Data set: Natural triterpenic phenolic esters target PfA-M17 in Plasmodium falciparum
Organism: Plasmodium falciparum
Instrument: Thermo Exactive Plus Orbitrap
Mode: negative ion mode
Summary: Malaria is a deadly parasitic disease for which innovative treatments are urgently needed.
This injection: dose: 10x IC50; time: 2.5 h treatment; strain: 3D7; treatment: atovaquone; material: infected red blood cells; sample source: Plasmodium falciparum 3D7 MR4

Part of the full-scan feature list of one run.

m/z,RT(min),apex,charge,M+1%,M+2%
376.135,13.25,1.8e6,1,16,-
166.996,13.25,8.5e5,-,-,-
233.102,13.26,4.4e6,-,-,-
218.066,13.26,1.3e6,1,10,-
158.082,13.26,8.5e5,1,9,-
219.087,13.26,6.6e5,-,-,-
245.077,13.29,2.0e6,1,10,-
112.985,13.29,8.0e5,-,-,-
233.102,13.29,4.6e6,-,-,-
131.071,13.29,1.3e6,1,7,-
276.198,13.29,9.7e5,-,-,-
143.035,13.29,6.6e5,-,-,-
289.217,13.29,5.8e5,1,19,67
387.322,13.29,5.7e5,-,-,-
290.214,13.30,2.7e6,1,14,4
189.076,13.30,4.7e5,-,-,-
404.301,13.30,4.7e5,1,24,-
154.087,13.31,7.5e5,-,-,-
316.114,13.31,5.2e5,-,-,-
376.042,13.31,4.4e5,-,-,-
310.199,13.33,4.9e5,1,19,-
143.071,13.34,4.0e6,1,8,-
129.019,13.34,3.9e6,1,6,-
172.097,13.34,1.9e6,-,-,-
187.097,13.34,1.1e6,1,13,-
246.061,13.34,9.1e5,1,9,-
332.207,13.34,9.1e5,1,17,-
302.197,13.34,7.8e5,-,-,-
219.087,13.34,7.2e5,-,-,-
244.155,13.35,3.9e6,1,13,-
197.079,13.35,2.1e6,1,8,-
244.191,13.35,2.0e6,1,15,-
246.170,13.35,1.8e6,-,-,-
158.118,13.35,1.3e6,1,10,-
217.107,13.35,1.2e6,-,-,-
401.338,13.35,5.1e5,1,27,-
218.139,13.36,3.4e6,-,-,-
149.062,13.36,6.2e5,-,-,-
243.215,13.36,5.1e5,-,-,-
282.128,13.36,4.5e5,-,-,-
